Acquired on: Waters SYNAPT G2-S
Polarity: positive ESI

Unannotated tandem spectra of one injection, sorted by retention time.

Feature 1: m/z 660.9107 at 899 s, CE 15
**main peaks (> 15 %)** 129.103	439.205	495.263	551.324	613.319	632.565	655.369	655.947	658.824	660.918

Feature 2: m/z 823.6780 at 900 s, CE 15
**main peaks (> 15 %)** 120.083	126.055	129.102	226.120	727.357	759.300	764.688	819.010	820.041	821.502

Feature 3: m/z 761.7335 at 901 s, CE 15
**main peaks (> 15 %)** 110.071	171.040	195.116	262.176	281.048	281.057	283.047	342.018	376.854	453.054

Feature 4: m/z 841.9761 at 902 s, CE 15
**main peaks (> 15 %)** 110.072	136.074	602.301	727.259	797.728	802.191	832.955	839.604	839.819	840.475

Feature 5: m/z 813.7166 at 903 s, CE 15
**main peaks (> 15 %)** 120.082	129.102	316.248	739.713	762.007	772.136	793.813	797.549	811.534	811.696

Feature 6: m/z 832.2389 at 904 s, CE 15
**main peaks (> 15 %)** 147.066	221.084	266.999	281.051	282.049	341.016	355.070	356.068
**other peaks (≤ 15 %)** 207.034	357.065

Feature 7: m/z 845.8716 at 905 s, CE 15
**main peaks (> 15 %)** 104.055	110.073	542.304	562.300	746.777	758.523	776.022	787.554	791.679	841.911

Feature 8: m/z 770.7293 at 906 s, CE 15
**main peaks (> 15 %)** 103.118	129.103	132.118	135.122	183.042	237.992	318.249	340.018	745.393	770.736

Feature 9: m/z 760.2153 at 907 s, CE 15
**main peaks (> 15 %)** 147.066	207.032	221.083	281.051	282.050	283.048	341.016	342.019	343.017	745.389

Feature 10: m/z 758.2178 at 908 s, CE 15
**main peaks (> 15 %)** 147.066	207.033	221.084	266.998	281.051	341.017	342.017	355.069	415.034	429.085

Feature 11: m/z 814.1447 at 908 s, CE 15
**main peaks (> 15 %)** 120.082	129.103	184.073	734.092	753.641	757.386	764.651	770.962	773.364	805.770

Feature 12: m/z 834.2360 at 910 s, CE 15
**main peaks (> 15 %)** 147.066	221.085	266.999	281.051	282.050	283.051	341.015	355.069	356.068	357.067

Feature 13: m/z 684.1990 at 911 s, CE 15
**main peaks (> 15 %)** 147.066	207.032	221.084	266.998	281.050	341.018	342.016	355.070	400.983	429.088

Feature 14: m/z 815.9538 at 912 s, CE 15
**main peaks (> 15 %)** 120.082	129.102	602.064	691.213	769.418	783.390	796.277	810.088	810.758	814.106

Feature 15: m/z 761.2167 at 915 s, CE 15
**main peaks (> 15 %)** 147.066	207.033	221.085	281.051	282.051	283.049	341.019	342.016	343.016	431.085

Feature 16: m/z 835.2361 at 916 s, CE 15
**main peaks (> 15 %)** 147.066	221.084	222.084	281.052	282.051	283.049	341.018	355.070	356.070	357.067

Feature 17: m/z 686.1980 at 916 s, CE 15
**main peaks (> 15 %)** 147.066	207.034	221.085	266.999	281.052	341.016	342.017	343.014	429.089	430.086

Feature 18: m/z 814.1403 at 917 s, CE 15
**main peaks (> 15 %)** 645.657	720.394	746.508	763.625	764.716	764.935	765.154	775.420	790.121	795.522

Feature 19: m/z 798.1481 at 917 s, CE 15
**main peaks (> 15 %)** 120.078	198.136	340.388	475.752	641.656	664.081	717.359	739.104	749.401	796.395

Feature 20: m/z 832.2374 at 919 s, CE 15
**main peaks (> 15 %)** 147.066	207.033	221.084	266.999	281.051	282.051	341.017	355.069	356.069	832.237

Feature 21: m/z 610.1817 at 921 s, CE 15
**main peaks (> 15 %)** 147.066	221.081	266.993	266.999	268.001	281.050	355.068	356.070
**other peaks (≤ 15 %)** 221.086	400.979

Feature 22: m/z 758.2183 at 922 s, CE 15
**main peaks (> 15 %)** 147.066	207.032	221.084	281.051	282.051	341.017	355.069	415.035
**other peaks (≤ 15 %)** 326.965	342.017

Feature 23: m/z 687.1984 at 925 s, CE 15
**main peaks (> 15 %)** 207.033	221.084	341.015	342.020	343.014	344.014	355.068	357.066	431.080	432.089

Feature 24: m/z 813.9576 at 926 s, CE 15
**main peaks (> 15 %)** 129.102	355.071	558.334	642.879	689.652	772.104	786.594	788.654	799.700	802.537

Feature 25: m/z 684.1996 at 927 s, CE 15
**main peaks (> 15 %)** 147.066	207.033	221.084	266.998	281.051	341.017	342.019	355.068	429.088	430.086

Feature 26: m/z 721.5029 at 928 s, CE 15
**main peaks (> 15 %)** 227.199	245.023	341.016	355.073	506.712	549.321	602.987	660.762	718.815	721.504

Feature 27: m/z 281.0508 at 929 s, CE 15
**main peaks (> 15 %)** 145.048	179.003	184.110	191.000	207.032	240.981	248.992	250.969	265.020	281.054

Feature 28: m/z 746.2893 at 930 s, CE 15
**main peaks (> 15 %)** 120.084	139.088	281.255	290.161	439.205	583.577	600.038	625.867	640.949	698.530

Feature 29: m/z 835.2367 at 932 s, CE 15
**main peaks (> 15 %)** 147.066	221.084	281.051	282.052	283.048	343.015	355.070	356.070	357.067	835.239

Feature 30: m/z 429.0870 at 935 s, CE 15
**main peaks (> 15 %)** 147.065	311.286	311.299	324.984	325.333	326.965	341.013	341.020	342.018	412.145

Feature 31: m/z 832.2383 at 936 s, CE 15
**main peaks (> 15 %)** 147.066	207.033	221.085	267.000	281.051	341.017	355.069	356.069	357.066
**other peaks (≤ 15 %)** 282.051

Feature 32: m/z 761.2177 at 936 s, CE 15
**main peaks (> 15 %)** 124.936	147.065	207.033	221.084	223.082	281.050	282.052	283.049	343.015	761.222

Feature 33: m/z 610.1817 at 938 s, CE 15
**main peaks (> 15 %)** 147.066	207.033	221.084	266.998	281.050	282.055	326.965	355.068	356.067	357.069

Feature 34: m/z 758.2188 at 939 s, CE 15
**main peaks (> 15 %)** 147.066	207.032	221.084	281.051	282.051	341.017	355.069	415.036	429.088
**other peaks (≤ 15 %)** 342.018

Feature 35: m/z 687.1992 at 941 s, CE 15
**main peaks (> 15 %)** 147.066	207.033	221.083	267.000	282.051	341.017	343.016	356.069	431.084	432.085

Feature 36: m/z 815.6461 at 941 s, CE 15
**main peaks (> 15 %)** 185.867	547.475	815.644
**other peaks (≤ 15 %)** 193.083	203.185	207.032	343.013	356.076	417.031	601.510

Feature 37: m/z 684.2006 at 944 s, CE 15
**main peaks (> 15 %)** 147.066	207.032	221.084	266.999	281.052	341.017	342.018	355.069	429.087	430.088

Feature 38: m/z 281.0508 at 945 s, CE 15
**main peaks (> 15 %)** 100.033	100.068	205.017	248.986	248.992	249.986	250.968	265.018	266.998	281.049

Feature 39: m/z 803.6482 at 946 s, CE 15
**main peaks (> 15 %)** 223.207	521.453	535.459	535.478	547.472	549.482	803.654
**other peaks (≤ 15 %)** 313.277	533.463	678.933

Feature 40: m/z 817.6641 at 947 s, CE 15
**main peaks (> 15 %)** 521.464	523.464	547.470	549.485	549.494	575.501	817.662
**other peaks (≤ 15 %)** 237.220	311.253	815.657

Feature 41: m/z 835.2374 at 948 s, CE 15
**main peaks (> 15 %)** 221.083	266.999	281.051	282.050	283.046	355.066	355.075	356.070	357.067	358.066

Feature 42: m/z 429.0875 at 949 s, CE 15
**main peaks (> 15 %)** 147.065	148.068	311.293	326.966	327.966	341.020	342.020	343.016	386.945	412.319

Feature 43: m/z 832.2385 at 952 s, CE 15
**main peaks (> 15 %)** 147.066	207.033	221.084	266.999	281.051	282.052	341.017	355.069	356.070	357.066

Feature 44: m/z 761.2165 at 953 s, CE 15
**main peaks (> 15 %)** 147.066	281.051	282.050	282.057	283.049	341.016	342.016	343.016	417.034	761.217

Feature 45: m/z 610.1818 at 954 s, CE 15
**main peaks (> 15 %)** 147.066	221.085	222.083	266.999	267.998	281.050	355.069	356.070	357.073	400.984

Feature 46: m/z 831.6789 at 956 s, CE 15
**main peaks (> 15 %)** 147.066	207.032	221.085	266.999	281.051	282.052	341.017	355.069	356.071	357.067

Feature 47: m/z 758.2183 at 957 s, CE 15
**main peaks (> 15 %)** 147.066	207.033	221.084	281.050	282.052	326.965	341.017	355.068	429.087	758.219

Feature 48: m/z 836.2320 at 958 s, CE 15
**main peaks (> 15 %)** 221.082	281.050	283.049	355.068	357.068	537.488	551.500	563.502	565.514	566.518

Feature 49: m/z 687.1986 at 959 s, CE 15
**main peaks (> 15 %)** 147.066	207.033	221.085	341.016	342.017	343.014	344.017	355.067	357.072	431.087

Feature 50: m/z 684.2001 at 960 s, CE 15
**main peaks (> 15 %)** 147.066	207.032	221.084	266.999	281.051	341.017	342.016	355.068	429.087	430.088

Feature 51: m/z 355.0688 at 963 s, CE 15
**main peaks (> 15 %)** 222.940	250.968	266.999	324.981	324.988	326.963	355.067
**other peaks (≤ 15 %)** 251.971	268.978	324.328

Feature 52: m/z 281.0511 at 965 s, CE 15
**main peaks (> 15 %)** 179.087	205.019	222.937	248.989	249.987	250.966	250.972	265.019	266.995	281.050

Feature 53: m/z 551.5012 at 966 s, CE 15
**main peaks (> 15 %)** 298.349	551.499
**other peaks (≤ 15 %)** 123.116	267.003	301.272	328.077	441.805	507.432	511.857	525.470

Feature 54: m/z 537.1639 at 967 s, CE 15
**main peaks (> 15 %)** 147.066	207.032	281.045	281.053	282.053	283.046	326.963
**other peaks (≤ 15 %)** 148.068	326.970	416.034

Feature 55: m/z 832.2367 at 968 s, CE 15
**main peaks (> 15 %)** 147.066	207.032	221.084	266.999	281.051	341.017	355.069	356.070	357.066
**other peaks (≤ 15 %)** 282.050

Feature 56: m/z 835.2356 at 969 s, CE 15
**main peaks (> 15 %)** 221.084	281.051	282.049	283.048	355.070	356.068	357.067	537.487	563.501	565.516

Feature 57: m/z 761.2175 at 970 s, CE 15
**main peaks (> 15 %)** 147.066	207.032	221.084	281.050	282.051	283.049	341.016	342.018	343.018	761.215

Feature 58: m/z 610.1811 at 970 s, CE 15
**main peaks (> 15 %)** 147.066	221.084	266.999	268.001	281.051	282.051	355.070	356.070	357.067	400.985

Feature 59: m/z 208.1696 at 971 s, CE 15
**main peaks (> 15 %)** 162.091	176.108	177.116	178.121	192.138	193.146	208.169
**other peaks (≤ 15 %)** 163.098	177.932	194.149

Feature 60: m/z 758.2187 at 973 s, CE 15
**main peaks (> 15 %)** 147.066	207.032	221.084	281.051	282.051	326.965	341.017	355.069	415.035	429.087

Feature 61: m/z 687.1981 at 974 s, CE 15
**main peaks (> 15 %)** 207.032	221.084	222.085	223.082	266.999	341.018	342.014	343.015	344.016	431.085

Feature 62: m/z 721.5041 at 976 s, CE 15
**main peaks (> 15 %)** 122.065	220.761	281.053	388.223	427.262	518.135	695.321	704.684
**other peaks (≤ 15 %)** 381.366	538.967

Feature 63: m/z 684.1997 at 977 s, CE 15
**main peaks (> 15 %)** 147.066	207.032	221.084	266.999	281.051	341.017	342.017	355.069	429.086	430.086

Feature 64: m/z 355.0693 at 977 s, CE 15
**main peaks (> 15 %)** 250.968	266.999	267.996	268.995	324.985	341.017
**other peaks (≤ 15 %)** 222.936	251.967	325.987	326.971

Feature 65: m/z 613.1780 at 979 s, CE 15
**main peaks (> 15 %)** 147.066	150.089	221.084	266.997	268.000	268.995	281.051	283.048	355.065	357.068

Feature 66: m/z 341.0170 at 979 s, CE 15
**main peaks (> 15 %)** 160.989	240.231	240.238	287.795	326.965
**other peaks (≤ 15 %)** 120.982	161.955	187.123	209.919	241.239

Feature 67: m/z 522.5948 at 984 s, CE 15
**main peaks (> 15 %)** 522.594
**other peaks (≤ 15 %)** 207.032	273.151	281.049	284.052	298.346	308.341	385.292	405.727	508.660

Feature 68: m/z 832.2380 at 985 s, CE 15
**main peaks (> 15 %)** 147.066	221.084	266.999	281.051	282.051	341.018	355.069	356.069	357.067	832.236

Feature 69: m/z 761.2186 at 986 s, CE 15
**main peaks (> 15 %)** 147.066	207.032	221.084	281.051	282.051	283.049	341.018	342.015	343.020	761.208

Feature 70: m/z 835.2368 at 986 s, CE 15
**main peaks (> 15 %)** 207.032	221.084	266.999	281.051	282.051	283.048	355.069	356.068	357.067	835.240

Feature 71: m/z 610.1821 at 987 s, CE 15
**main peaks (> 15 %)** 147.065	221.084	266.999	268.000	281.051	355.069	356.070	357.067	400.985
**other peaks (≤ 15 %)** 282.052

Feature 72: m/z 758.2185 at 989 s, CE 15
**main peaks (> 15 %)** 147.066	207.032	221.085	281.051	282.050	326.965	341.017	355.069	429.086
**other peaks (≤ 15 %)** 342.017

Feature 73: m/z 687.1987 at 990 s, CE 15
**main peaks (> 15 %)** 207.032	221.084	223.082	341.016	342.017	343.012	344.017	357.065	431.081	432.085

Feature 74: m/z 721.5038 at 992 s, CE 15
**main peaks (> 15 %)** 227.201	231.197	273.122	280.302	356.072	357.223	579.352	592.982	704.722	721.504

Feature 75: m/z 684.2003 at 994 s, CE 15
**main peaks (> 15 %)** 147.066	207.032	221.084	266.998	281.051	341.017	342.017	355.069	429.087	430.088

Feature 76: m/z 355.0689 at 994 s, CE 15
**main peaks (> 15 %)** 222.938	250.967	267.000	267.994	268.992	269.001	324.990	341.018
**other peaks (≤ 15 %)** 148.884	325.018

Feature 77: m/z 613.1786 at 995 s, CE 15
**main peaks (> 15 %)** 221.086	222.085	268.996	270.000	281.049	355.067	356.066	357.066	358.070	402.979

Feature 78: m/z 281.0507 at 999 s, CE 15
**main peaks (> 15 %)** 184.072	198.976	222.934	224.758	227.127	248.983	248.989	250.987	265.020	267.002

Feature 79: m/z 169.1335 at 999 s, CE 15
**main peaks (> 15 %)** 104.978	109.068
**other peaks (≤ 15 %)** 108.081	115.052	128.062	136.020	137.085	138.117	153.104	169.131

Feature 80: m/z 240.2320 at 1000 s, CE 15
**main peaks (> 15 %)** 115.054	143.083	146.096	149.106	179.081	192.980	193.022	196.955	223.093	240.230

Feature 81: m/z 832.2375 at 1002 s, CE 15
**main peaks (> 15 %)** 147.066	207.032	221.084	266.999	281.051	282.051	341.017	355.069	356.069	832.238

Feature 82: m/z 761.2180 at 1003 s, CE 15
**main peaks (> 15 %)** 147.066	207.032	281.050	282.051	283.049	342.018	343.014	357.065	431.085	761.215

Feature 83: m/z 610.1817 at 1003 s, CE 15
**main peaks (> 15 %)** 147.066	221.084	266.999	268.000	281.051	355.069	356.070	357.067
**other peaks (≤ 15 %)** 282.052	326.965

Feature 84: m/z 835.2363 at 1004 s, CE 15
**main peaks (> 15 %)** 221.084	266.999	281.051	282.050	283.048	355.069	356.069	357.068	358.066	835.237

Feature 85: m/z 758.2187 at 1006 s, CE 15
**main peaks (> 15 %)** 147.066	207.032	221.084	281.051	282.051	341.017	355.069	415.034	429.088
**other peaks (≤ 15 %)** 326.965

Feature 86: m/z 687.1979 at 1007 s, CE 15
**main peaks (> 15 %)** 221.084	341.017	342.019	343.015	344.015	355.069	357.068	430.089	431.084	432.085

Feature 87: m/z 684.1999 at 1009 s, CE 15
**main peaks (> 15 %)** 147.066	207.033	221.084	266.999	281.050	341.017	342.017	343.015	355.068	429.087

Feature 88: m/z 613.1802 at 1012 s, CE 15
**main peaks (> 15 %)** 147.066	223.081	266.998	267.998	268.997	281.050	356.069	357.067	358.066	613.174

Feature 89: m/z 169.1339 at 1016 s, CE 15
**main peaks (> 15 %)** 112.040	125.096	128.060	129.068	129.115	130.068	141.137	142.069	156.093	169.136

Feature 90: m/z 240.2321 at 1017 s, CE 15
**main peaks (> 15 %)** 140.050	141.106	166.067	179.120	180.104	186.107	191.000	200.063	240.229	240.235

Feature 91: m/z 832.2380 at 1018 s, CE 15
**main peaks (> 15 %)** 147.066	207.033	221.084	266.999	281.051	282.052	341.017	355.069	356.070	357.066

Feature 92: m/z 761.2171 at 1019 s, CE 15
**main peaks (> 15 %)** 147.065	207.033	221.085	281.051	282.051	283.048	341.020	342.019	343.014	761.215

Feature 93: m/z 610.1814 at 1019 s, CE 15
**main peaks (> 15 %)** 147.065	221.085	266.999	268.000	281.051	282.052	355.069	356.070	357.069	400.982

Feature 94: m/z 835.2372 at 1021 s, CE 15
**main peaks (> 15 %)** 207.032	221.085	266.998	281.051	282.051	283.050	355.069	356.071	357.068	835.235

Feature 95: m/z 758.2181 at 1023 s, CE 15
**main peaks (> 15 %)** 147.066	207.033	221.084	281.051	282.052	341.017	342.017	429.087
**other peaks (≤ 15 %)** 355.069	503.107

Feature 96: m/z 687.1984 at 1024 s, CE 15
**main peaks (> 15 %)** 147.066	207.032	221.085	281.050	341.018	342.018	343.015	356.071	357.066	431.084

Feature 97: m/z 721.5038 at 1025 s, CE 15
**main peaks (> 15 %)** 154.125	165.092	221.088	394.415	459.154	490.354	499.181	612.332	695.595	721.499

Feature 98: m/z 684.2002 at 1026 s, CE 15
**main peaks (> 15 %)** 147.066	207.032	221.084	266.998	281.050	341.017	342.018	343.014	355.069	429.087

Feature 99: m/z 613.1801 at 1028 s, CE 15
**main peaks (> 15 %)** 147.065	169.069	267.002	268.998	281.052	283.047	355.071	357.068	402.980	613.181

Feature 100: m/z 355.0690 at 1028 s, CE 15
**main peaks (> 15 %)** 266.999	268.001	268.976	324.986
**other peaks (≤ 15 %)** 236.947	250.968	251.971	326.962	340.192	341.012
